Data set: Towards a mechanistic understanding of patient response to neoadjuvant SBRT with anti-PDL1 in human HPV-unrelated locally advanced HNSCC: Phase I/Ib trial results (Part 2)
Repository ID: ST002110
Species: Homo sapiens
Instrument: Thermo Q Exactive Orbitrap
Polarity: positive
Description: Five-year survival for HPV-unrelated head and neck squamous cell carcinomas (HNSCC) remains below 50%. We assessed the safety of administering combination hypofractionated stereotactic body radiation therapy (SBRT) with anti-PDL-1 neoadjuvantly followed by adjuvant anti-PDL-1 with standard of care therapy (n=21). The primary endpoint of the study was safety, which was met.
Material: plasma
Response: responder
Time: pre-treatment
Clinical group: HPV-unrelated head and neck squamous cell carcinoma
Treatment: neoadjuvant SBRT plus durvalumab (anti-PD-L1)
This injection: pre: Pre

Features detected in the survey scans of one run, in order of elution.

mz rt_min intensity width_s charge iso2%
650.374 2.07 1.3e5 3 1 -
331.247 2.07 6.6e4 2 - -
655.329 2.07 6.4e4 2 1 -
450.321 2.07 5.0e4 3 1 -
251.127 2.07 3.9e4 1 - -
615.336 2.07 3.3e4 1 - -
633.347 2.07 2.0e4 2 - -
673.527 2.07 5.7e3 2 - -
225.196 2.08 3.7e4 2 - -
778.421 2.08 3.5e4 2 - -
104.107 2.08 1.4e4 2 - -
821.493 2.08 1.2e4 6 - -
194.154 2.08 1.2e4 2 - -
823.493 2.08 5.2e3 6 - -
829.554 2.08 4.7e3 4 - -
284.330 2.09 1.4e4 7 - -
158.154 2.10 2.2e5 2 - -
371.326 2.10 2.5e4 2 - -
209.153 2.10 7.0e4 2 1 -
415.211 2.11 3.4e5 2 1 4
432.237 2.11 2.6e5 2 1 -
437.192 2.11 9.5e4 1 1 -
286.143 2.11 5.1e4 2 - -
460.269 2.11 4.7e4 1 1 -
119.085 2.11 2.4e4 1 - -
453.166 2.11 2.2e4 1 - -
281.138 2.11 1.8e4 1 - -
241.227 2.11 1.4e4 1 - -
129.957 2.11 1.1e4 2 - -
135.080 2.11 9.6e3 2 - -
217.104 2.11 8.0e3 5 - -
384.322 2.11 7.9e3 2 - -
683.360 2.12 3.5e4 2 - -
678.405 2.12 3.4e4 2 - -
811.408 2.12 1.5e4 2 - -
820.491 2.13 2.2e4 11 - -
197.165 2.14 2.4e5 2 - -
84.064 2.14 9.4e4 8 - -
111.020 2.14 4.4e4 8 - -
300.289 2.14 1.2e4 2 - -
585.269 2.14 2.0e4 1 - -
81.045 2.15 7.6e4 2 - -
113.071 2.15 6.5e4 2 - -
428.372 2.15 1.1e4 3 - -
125.071 2.15 7.3e3 2 - -
147.128 2.15 6.2e3 5 - -
212.200 2.16 1.2e5 2 - -
129.957 2.16 1.5e4 4 - -
145.126 2.16 1.1e4 5 - -
104.952 2.16 8.0e3 7 - -
147.031 2.16 5.9e3 3 - -
418.243 2.17 6.4e4 2 - -
423.198 2.17 4.1e4 2 - -
401.216 2.17 2.7e4 2 - -
307.187 2.17 9.2e3 2 - -
145.023 2.18 7.5e3 5 - -
81.045 2.19 5.1e4 2 - -
144.939 2.20 8.3e3 12 - -
430.379 2.21 1.2e4 8 - -
145.040 2.21 8.4e3 6 - -
828.550 2.21 5.5e3 3 - -
129.957 2.21 1.7e4 4 - -
846.493 2.21 9.9e3 10 - -
360.362 2.21 9.2e3 6 - -
604.332 2.22 5.3e4 2 - -
609.287 2.22 5.0e4 2 1 -
281.164 2.22 4.0e4 2 - -
144.837 2.22 1.3e4 10 - -
327.213 2.22 7.4e3 4 - -
769.559 2.22 5.0e3 3 - -
140.082 2.22 1.5e5 2 - -
81.045 2.22 1.4e5 2 - -
113.071 2.22 9.1e4 2 - -
104.107 2.22 2.8e4 3 - -
79.990 2.22 1.3e4 3 - -
357.278 2.22 1.1e4 2 - -
105.042 2.23 3.0e5 4 - -
144.934 2.23 1.1e4 12 - -
145.034 2.23 9.2e3 8 - -
131.956 2.23 9.0e3 10 - -
106.950 2.23 8.7e3 10 - -
146.930 2.23 6.3e3 5 - -
186.980 2.23 5.6e3 5 - -
221.870 2.23 5.1e3 3 - -
230.247 2.24 6.8e3 6 - -
171.943 2.24 3.4e4 16 - -
147.128 2.24 7.4e3 5 - -
429.247 2.25 1.8e5 2 1 -
474.305 2.25 1.3e5 2 1 -
144.940 2.26 1.2e4 11 - -
253.227 2.27 1.6e4 3 - -
173.941 2.28 1.7e4 13 - -
81.045 2.29 9.6e4 2 - -
113.071 2.29 5.3e4 2 - -
95.060 2.29 3.0e4 2 - -
125.071 2.29 1.2e4 7 - -
145.040 2.29 8.3e3 9 - -
144.923 2.29 8.2e3 5 - -
788.612 2.30 3.2e4 2 - -
129.958 2.30 2.4e4 3 - -
